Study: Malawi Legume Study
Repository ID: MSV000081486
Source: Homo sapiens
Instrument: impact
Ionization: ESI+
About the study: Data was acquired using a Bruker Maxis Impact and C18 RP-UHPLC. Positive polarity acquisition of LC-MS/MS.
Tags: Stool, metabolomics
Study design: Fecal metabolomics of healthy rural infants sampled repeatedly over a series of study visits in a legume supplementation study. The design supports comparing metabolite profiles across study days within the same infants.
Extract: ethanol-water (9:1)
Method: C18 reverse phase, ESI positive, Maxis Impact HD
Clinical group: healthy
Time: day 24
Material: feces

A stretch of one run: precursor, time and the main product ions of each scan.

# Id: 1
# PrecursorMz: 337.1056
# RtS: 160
mz         I (%)
=====================
337.1031   100
331.2172   12
229.1257   10
179.0294   8
186.1072   8
166.9185   7
311.7072   7
295.2038   7
313.9325   7
207.0695   7

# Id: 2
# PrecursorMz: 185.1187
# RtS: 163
mz         I (%)
=====================
185.1183   100
162.0130   22
161.9489   12
126.0486   8
101.9553   8
137.9957   8
133.9860   8
142.9899   8
180.0178   7
114.9806   7

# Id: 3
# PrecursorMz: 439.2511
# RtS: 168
mz         I (%)
=====================
204.1070   100
147.0496   93
292.2026   47
205.1198   25
275.1730   23
218.1234   21
293.2121   17
203.1216   16
318.1824   15
203.1507   14

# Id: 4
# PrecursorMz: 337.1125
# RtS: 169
mz         I (%)
=====================
289.9468   100
195.9980   97
236.9303   94
146.0067   88
328.7744   88
200.0046   82
178.8959   76
287.1347   76
155.0753   71
309.9504   71

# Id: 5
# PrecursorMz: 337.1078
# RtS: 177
mz         I (%)
=====================
337.1081   100
313.2009   8
331.2219   8
146.0642   6
315.1148   6
147.0684   6
188.9319   6
214.0735   5
312.9138   5
170.9940   5

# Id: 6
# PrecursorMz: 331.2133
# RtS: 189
mz         I (%)
=====================
331.2104   100
329.1889   10
329.1413   9
149.0635   9
302.1823   9
173.0197   8
228.8519   7
329.6537   7
113.0982   7
134.0316   7

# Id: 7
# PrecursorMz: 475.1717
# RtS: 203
mz         I (%)
=====================
299.1413   100
475.1692   52
300.1465   15
212.1385   12
409.8831   12
225.1041   12
240.1229   11
473.2597   11
226.8777   10
209.0202   9

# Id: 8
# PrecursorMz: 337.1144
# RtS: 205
mz         I (%)
=====================
299.0659   100
244.0327   83
303.0366   81
205.8961   78
295.1576   78
313.1037   78
85.0700    67
121.0301   61
226.1541   61
313.1872   58

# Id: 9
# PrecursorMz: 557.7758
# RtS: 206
mz         I (%)
=====================
557.7771   100
527.7650   60
528.2672   34
457.2068   17
528.7693   13
145.0560   9
149.1038   8
529.2732   6
350.9592   5
518.7583   5

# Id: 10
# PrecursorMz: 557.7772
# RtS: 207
mz         I (%)
=====================
557.7748   100
527.7656   76
528.2684   35
457.2128   35
161.1374   13
457.7133   11
528.7579   6
149.1006   5
518.7639   5
556.0632   5

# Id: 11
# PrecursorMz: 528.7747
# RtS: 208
mz         I (%)
=====================
528.7750   100
519.7816   9
114.0961   7
520.2746   6
440.9855   6
458.2127   4
355.1004   3
450.3849   3
310.0683   3
122.0376   3

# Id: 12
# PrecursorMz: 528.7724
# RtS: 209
mz         I (%)
=====================
528.7723   100
520.2675   8
457.7153   5
355.1021   3
380.3422   3
329.0905   3
515.9778   3
468.0137   2
469.8302   2
468.8524   2

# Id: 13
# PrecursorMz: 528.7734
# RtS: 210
mz         I (%)
=====================
528.7725   100
457.2103   8
163.0708   6
161.1400   4
472.0039   3
479.1414   3
127.0282   3
192.1566   3
486.1581   3
519.7604   3

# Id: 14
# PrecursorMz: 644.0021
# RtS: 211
mz         I (%)
=====================
644.0082   100
623.3080   16
542.9960   13
176.9855   12
567.8699   12
600.9667   12
496.1182   10
440.4459   10
460.0348   10
554.5263   10

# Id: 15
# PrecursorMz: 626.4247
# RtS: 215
mz         I (%)
=====================
623.0334   100
624.0349   32
626.4283   16
246.9251   10
331.9536   10
86.1032    10
245.9399   9
622.0344   8
269.9422   8
394.9743   8

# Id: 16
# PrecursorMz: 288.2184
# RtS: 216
mz         I (%)
=====================
288.2203   100
85.0345    19
127.1145   10
229.1384   9
153.0979   8
238.1134   8
263.0823   8
128.0276   7
259.0910   7
235.0119   6

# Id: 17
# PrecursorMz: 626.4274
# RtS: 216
mz         I (%)
=====================
623.0320   100
624.0300   45
478.9904   12
541.0038   10
413.9815   10
227.9297   10
622.0284   8
216.1411   7
455.9871   7
288.9376   7

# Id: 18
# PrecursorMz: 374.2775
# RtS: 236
mz         I (%)
=====================
355.2665   100
147.1219   22
356.2611   20
81.0775    18
173.1374   14
313.2075   14
327.2211   14
185.1354   12
316.3312   12
101.0240   10

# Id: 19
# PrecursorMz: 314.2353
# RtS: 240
mz         I (%)
=====================
314.2367   100
85.0370    47
149.0648   43
255.1607   25
83.0921    11
116.9913   11
295.1428   10
101.9571   9
277.1083   9
245.0559   8

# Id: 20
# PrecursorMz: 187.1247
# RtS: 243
mz         I (%)
=====================
187.1245   100
144.9969   14
170.0164   10
181.0172   9
172.9926   9
181.9637   8
164.0119   7
84.9642    6
90.9526    6
98.9926    6

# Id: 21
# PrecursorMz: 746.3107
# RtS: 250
mz         I (%)
=====================
583.2615   100
584.2649   75
297.1289   62
746.3127   52
237.1112   24
674.9739   20
299.1366   20
251.1189   19
611.2123   17
478.4124   16

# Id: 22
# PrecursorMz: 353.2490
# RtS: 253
mz         I (%)
=====================
353.2513   100
245.1552   27
271.1694   24
335.2350   19
121.1050   18
157.1052   17
298.1895   15
209.1323   14
225.1624   14
272.1703   13

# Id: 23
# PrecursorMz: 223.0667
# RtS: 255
mz         I (%)
=====================
223.0657   100
207.0321   24
200.0033   22
156.1030   21
207.2341   19
204.9626   19
191.0053   18
184.0806   17
158.0712   16
163.0381   15

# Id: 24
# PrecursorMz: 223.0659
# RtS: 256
mz         I (%)
=====================
223.0658   100
209.0111   23
164.0616   22
207.0362   22
153.0310   14
159.9835   14
200.9721   13
121.9791   12
170.9977   12
204.1009   12

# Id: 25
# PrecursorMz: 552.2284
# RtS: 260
mz         I (%)
=====================
529.2165   100
413.2381   41
395.2285   36
493.1945   33
512.2084   24
431.2575   22
511.1992   18
530.2130   17
494.2016   16
414.2472   11

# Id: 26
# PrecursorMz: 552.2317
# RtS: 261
mz         I (%)
=====================
529.2135   100
413.2387   45
511.2066   31
395.2252   27
530.2146   25
431.2412   19
493.1927   14
414.2389   13
531.2047   9
529.0808   7

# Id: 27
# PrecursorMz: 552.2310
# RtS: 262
mz         I (%)
=====================
529.2151   100
413.2379   29
511.2108   28
530.2197   26
395.2281   19
431.2457   17
512.2065   9
493.1880   8
397.2281   8
531.2175   8

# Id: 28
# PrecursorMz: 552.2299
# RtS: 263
mz         I (%)
=====================
529.2136   100
413.2380   73
530.2159   38
511.2062   28
395.2249   23
493.2014   20
531.2101   17
414.2430   14
431.2495   14
547.2283   12

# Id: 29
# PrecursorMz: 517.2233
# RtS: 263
mz         I (%)
=====================
142.9454   100
517.2230   23
475.8661   13
454.4250   10
162.0562   10
311.7388   10
474.9999   10
366.0929   9
230.0679   8
140.0790   8

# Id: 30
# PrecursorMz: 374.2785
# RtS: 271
mz         I (%)
=====================
355.2655   100
356.2680   25
374.2781   10
337.2551   8
245.1569   8
239.1832   7
145.1071   7
185.1376   7
199.1537   6
159.1224   6

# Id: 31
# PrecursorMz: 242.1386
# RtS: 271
mz         I (%)
=====================
224.1284   100
233.1331   74
242.1422   63
206.1221   22
215.1219   17
171.1272   15
165.0954   10
183.0344   10
140.0572   9
189.0849   9

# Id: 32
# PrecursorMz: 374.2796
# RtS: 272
mz         I (%)
=====================
355.2658   100
356.2691   33
374.2776   9
245.1570   9
239.1820   9
254.2064   8
145.1073   7
199.1519   7
357.2716   7
213.1669   7

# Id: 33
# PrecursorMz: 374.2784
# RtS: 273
mz         I (%)
=====================
355.2634   100
356.2660   39
213.1670   9
374.2781   9
337.2599   8
254.2016   8
161.1376   8
239.1833   7
247.1715   6
245.1543   6

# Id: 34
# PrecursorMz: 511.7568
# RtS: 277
mz         I (%)
=====================
500.2482   100
500.7482   99
481.0852   36
501.2477   27
425.0986   20
511.7631   20
501.7353   17
491.2462   17
198.0393   15
335.0317   14

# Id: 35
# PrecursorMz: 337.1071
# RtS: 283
mz         I (%)
=====================
337.1065   100
232.9299   12
161.1406   11
310.9271   11
267.0077   10
273.1378   9
238.0454   8
127.0251   8
195.1030   8
277.9305   8

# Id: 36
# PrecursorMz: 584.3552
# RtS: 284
mz         I (%)
=====================
297.1303   100
299.1424   34
298.1211   23
199.1306   17
285.1281   15
541.1492   15
514.7855   13
525.2376   13
480.2382   11
223.0363   11

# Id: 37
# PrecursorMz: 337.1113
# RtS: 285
mz         I (%)
=====================
337.1066   100
335.2173   10
331.2213   8
280.9897   7
322.0074   6
278.2042   6
300.1476   6
308.0532   6
306.0769   6
135.0121   5

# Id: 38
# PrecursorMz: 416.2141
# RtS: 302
mz         I (%)
=====================
119.0915   100
135.0857   20
120.0919   10
355.8374   5
330.9234   4
257.9013   4
107.0875   4
214.9573   4
373.9251   4
161.0877   3

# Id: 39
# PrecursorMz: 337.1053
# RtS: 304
mz         I (%)
=====================
337.1088   100
253.0767   6
275.1546   6
329.1352   6
174.9617   5
296.7706   5
242.9519   5
293.2099   5
312.0077   5
228.9100   5

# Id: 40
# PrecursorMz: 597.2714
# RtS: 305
mz         I (%)
=====================
597.2744   100
556.7324   14
146.1594   12
595.2918   12
311.1358   10
141.0240   9
523.2294   9
576.0394   9
290.1984   8
405.2401   8

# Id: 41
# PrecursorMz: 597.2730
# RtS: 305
mz         I (%)
=====================
597.2672   100
311.1421   47
297.1262   25
299.1386   10
451.2172   10
238.1118   9
212.1080   9
312.1509   9
136.0605   8
209.1067   8

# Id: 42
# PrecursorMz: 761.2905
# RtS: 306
mz         I (%)
=====================
299.1418   100
475.1710   75
476.1779   20
583.2410   14
241.1358   13
759.2861   13
300.1411   12
299.0993   8
585.2675   8
254.1465   8

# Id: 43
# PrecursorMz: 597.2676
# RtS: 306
mz         I (%)
=====================
597.2683   100
297.1230   17
509.2275   13
99.9946    10
417.8855   8
521.0768   7
115.0850   7
440.8572   7
533.4343   7
548.9958   7

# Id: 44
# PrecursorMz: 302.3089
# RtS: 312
mz         I (%)
=====================
302.3087   100
85.9502    12
300.1203   11
263.9573   10
244.1259   9
137.1063   9
278.0127   9
223.0734   8
254.9362   8
154.0349   7

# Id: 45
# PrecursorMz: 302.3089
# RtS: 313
mz         I (%)
=====================
302.3088   100
194.9062   12
268.9524   10
214.1366   8
284.2842   8
76.9341    8
258.2783   8
271.0123   7
283.2281   7
285.2886   7

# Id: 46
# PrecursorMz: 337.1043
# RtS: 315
mz         I (%)
=====================
337.1074   100
266.7417   12
327.2578   10
303.9236   9
309.6764   9
294.0536   9
191.0959   8
175.0273   7
266.0861   7
140.9829   7

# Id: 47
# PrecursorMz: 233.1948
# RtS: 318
mz         I (%)
=====================
233.1946   100
217.1624   33
228.9948   13
97.9987    11
225.0826   10
206.9783   10
195.9859   9
203.1520   9
169.9911   9
215.0025   7

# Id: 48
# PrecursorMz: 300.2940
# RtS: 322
mz         I (%)
=====================
282.2822   100
300.2920   16
252.2675   15
163.0062   12
253.1150   11
283.2892   10
204.9158   9
180.0505   8
230.9914   8
243.8784   8

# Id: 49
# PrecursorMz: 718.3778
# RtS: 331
mz         I (%)
=====================
718.3762   100
388.1053   41
103.0460   13
673.0604   12
579.5429   11
327.0480   10
592.2335   10
226.0477   10
463.1285   9
317.0754   9

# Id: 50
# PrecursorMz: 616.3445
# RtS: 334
mz         I (%)
=====================
286.0775   100
616.3531   94
267.9419   42
393.9678   30
243.9405   29
246.9224   27
540.0164   23
245.9403   22
475.9860   20
598.3343   20

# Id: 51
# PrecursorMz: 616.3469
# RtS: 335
mz         I (%)
=====================
286.0712   100
616.3536   96
540.0030   54
243.0333   51
287.9568   44
245.9413   40
360.1069   29
349.9696   27
477.9885   26
573.0028   24

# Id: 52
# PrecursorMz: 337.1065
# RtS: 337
mz         I (%)
=====================
337.1081   100
321.1162   10
246.9955   9
277.1968   9
325.0399   9
198.0842   9
222.0245   8
273.0340   8
292.0962   7
335.1612   7

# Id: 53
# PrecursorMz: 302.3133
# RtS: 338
mz         I (%)
=====================
282.2822   100
283.2799   53
284.2941   40
253.2739   14
252.2695   11
119.0276   6
300.2698   6
82.0715    6
95.0933    6
97.1072    6

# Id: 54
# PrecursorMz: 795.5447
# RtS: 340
mz         I (%)
=====================
795.5443   100
538.5220   5
757.0834   3
324.7245   3
347.1555   3
443.9473   3
355.1987   3
726.4701   3
748.6350   3
316.1733   3

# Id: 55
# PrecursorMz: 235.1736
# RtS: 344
mz         I (%)
=====================
235.1746   100
179.1124   16
174.0517   11
177.0976   8
93.0771    7
228.0384   6
162.1182   6
146.0173   6
230.1102   5
90.9850    5

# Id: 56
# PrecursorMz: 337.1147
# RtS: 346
mz         I (%)
=====================
187.0771   100
256.0474   87
327.8303   87
331.2057   87
206.9326   77
305.7383   77
258.9611   72
201.0351   69
236.2509   69
335.2164   69

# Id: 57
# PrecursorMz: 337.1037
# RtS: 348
mz         I (%)
=====================
337.1060   100
302.9272   10
291.9582   9
236.1531   8
263.0481   8
295.0612   8
312.8543   8
161.1363   7
260.0518   7
312.1403   7

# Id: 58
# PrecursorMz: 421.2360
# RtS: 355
mz         I (%)
=====================
421.2373   100
366.0658   11
238.1117   10
398.1926   9
252.2851   9
269.0837   9
279.2016   8
299.1623   8
226.9446   8
280.9476   8

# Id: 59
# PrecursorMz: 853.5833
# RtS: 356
mz         I (%)
=====================
853.5842   100
184.0784   10
319.0620   8
681.8703   8
158.1290   7
705.4528   7
281.1078   7
471.3153   7
673.4131   7
186.0854   6

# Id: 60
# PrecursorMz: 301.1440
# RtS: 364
mz         I (%)
=====================
301.1458   100
299.3504   12
125.0042   10
149.0466   10
197.1333   10
272.9022   10
191.0475   9
200.8932   9
243.2363   9
85.0920    8
